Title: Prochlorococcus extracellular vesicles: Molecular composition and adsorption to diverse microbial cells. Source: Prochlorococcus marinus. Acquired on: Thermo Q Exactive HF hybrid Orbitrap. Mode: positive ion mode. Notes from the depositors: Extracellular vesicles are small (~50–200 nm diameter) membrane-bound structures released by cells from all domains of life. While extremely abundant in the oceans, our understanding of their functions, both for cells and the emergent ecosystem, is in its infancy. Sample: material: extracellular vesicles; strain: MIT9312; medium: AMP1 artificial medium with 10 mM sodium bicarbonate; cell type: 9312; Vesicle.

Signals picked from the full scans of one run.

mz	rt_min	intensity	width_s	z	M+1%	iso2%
125.096	0.04	6.7e5	6	-	-	-
117.091	0.04	6.7e5	5	-	-	-
149.045	0.04	6.5e5	5	-	-	-
123.044	0.04	6.3e5	6	-	-	-
89.060	0.04	6.1e5	6	-	-	-
114.092	0.04	6.0e5	5	-	-	-
129.091	0.04	5.2e5	6	-	-	-
103.076	0.04	5.0e5	5	-	-	-
137.060	0.04	4.9e5	6	-	-	-
125.060	0.04	4.5e5	6	-	-	-
133.101	0.04	4.2e5	6	-	-	-
163.075	0.04	4.0e5	6	-	-	-
145.122	0.04	3.9e5	6	-	-	-
149.096	0.04	3.8e5	6	-	-	-
163.097	0.04	3.5e5	4	-	-	-
139.075	0.04	3.4e5	6	-	-	-
137.096	0.04	3.4e5	6	-	-	-
179.106	0.04	3.2e5	6	-	-	-
141.091	0.04	3.1e5	6	-	-	-
157.122	0.04	2.9e5	6	-	-	-
151.075	0.04	2.8e5	6	-	-	-
153.055	0.04	2.8e5	5	-	-	-
104.050	0.04	2.6e5	4	-	-	-
165.091	0.04	2.6e5	6	-	-	-
171.138	0.04	2.6e5	6	-	-	-
135.044	0.04	2.3e5	6	-	-	-
133.068	0.04	2.0e5	5	-	-	-
129.127	0.04	2.0e5	6	-	-	-
125.023	0.04	1.9e5	5	-	-	-
170.096	0.04	1.9e5	6	-	-	-
149.132	0.04	1.9e5	5	-	-	-
129.055	0.04	1.7e5	6	-	-	-
161.133	0.04	1.4e5	5	-	-	-
127.039	0.04	1.4e5	6	-	-	-
131.085	0.04	1.4e5	6	-	-	-
117.070	0.04	1.3e5	5	-	-	-
159.117	0.04	1.2e5	5	-	-	-
147.117	0.04	1.2e5	5	-	-	-
141.055	0.04	1.2e5	6	-	-	-
155.070	0.04	1.1e5	6	-	-	-
143.070	0.04	1.1e5	6	-	-	-
163.039	0.04	1.0e5	6	-	-	-
163.148	0.04	9.0e4	5	-	-	-
183.138	0.04	8.6e4	6	-	-	-
145.065	0.04	7.8e4	5	-	-	-
131.049	0.04	7.8e4	6	-	-	-
147.044	0.04	7.7e4	5	-	-	-
127.075	0.05	5.8e5	8	-	-	-
109.065	0.05	5.8e5	6	-	-	-
113.096	0.05	5.3e5	6	-	-	-
143.107	0.05	4.9e5	6	-	-	-
136.022	0.05	4.8e5	6	-	-	-
161.096	0.05	4.4e5	6	-	-	-
97.102	0.05	4.0e5	6	-	-	-
167.107	0.05	3.6e5	6	-	-	-
131.107	0.05	3.6e5	6	-	-	-
153.091	0.05	3.2e5	6	-	-	-
111.117	0.05	2.6e5	6	-	-	-
109.029	0.05	2.3e5	6	-	-	-
163.112	0.05	2.3e5	6	-	-	-
141.127	0.05	2.2e5	6	-	-	-
155.143	0.05	2.0e5	6	-	-	-
177.091	0.05	1.4e5	6	-	-	-
183.174	0.05	1.3e5	6	-	-	-
193.159	0.05	1.0e5	6	-	-	-
167.143	0.05	1.0e5	6	-	-	-
181.086	0.05	9.5e4	4	-	-	-
124.120	0.05	8.3e4	4	-	-	-
177.127	0.05	6.3e4	6	-	-	-
391.284	0.07	5.9e5	6	1	24	-
127.112	0.07	4.3e5	6	-	-	-
161.117	0.07	3.2e5	4	-	-	-
155.107	0.07	3.0e5	6	-	-	-
147.080	0.07	2.6e5	6	-	-	-
149.060	0.07	2.4e5	6	-	-	-
147.102	0.07	2.3e5	6	-	-	-
133.065	0.07	2.1e5	6	-	-	-
143.143	0.07	2.0e5	5	-	-	-
159.011	0.07	1.9e5	6	-	-	-
199.169	0.07	1.9e5	5	-	-	-
185.154	0.07	1.8e5	6	-	-	-
181.122	0.07	1.5e5	6	-	-	-
177.054	0.07	1.5e5	6	-	-	-
122.060	0.07	7.4e4	11	-	-	-
84.045	0.08	6.4e5	4	-	-	-
107.071	0.08	6.0e5	3	-	-	-
242.085	0.08	3.4e5	3	-	-	-
236.074	0.08	2.2e5	5	-	-	-
109.040	0.08	2.2e5	3	-	-	-
226.053	0.08	2.0e5	4	-	-	-
105.034	0.08	2.0e5	6	-	-	-
198.185	0.08	1.8e5	5	-	-	-
115.050	0.08	1.8e5	3	-	-	-
142.000	0.08	1.6e5	3	-	-	-
128.107	0.08	1.5e5	8	-	-	-
154.061	0.08	6.4e4	3	-	-	-
102.092	0.10	5.4e5	6	-	-	-
149.082	0.10	5.1e5	4	-	-	-
126.066	0.10	4.8e5	10	-	-	-
111.067	0.10	4.7e5	4	-	-	-
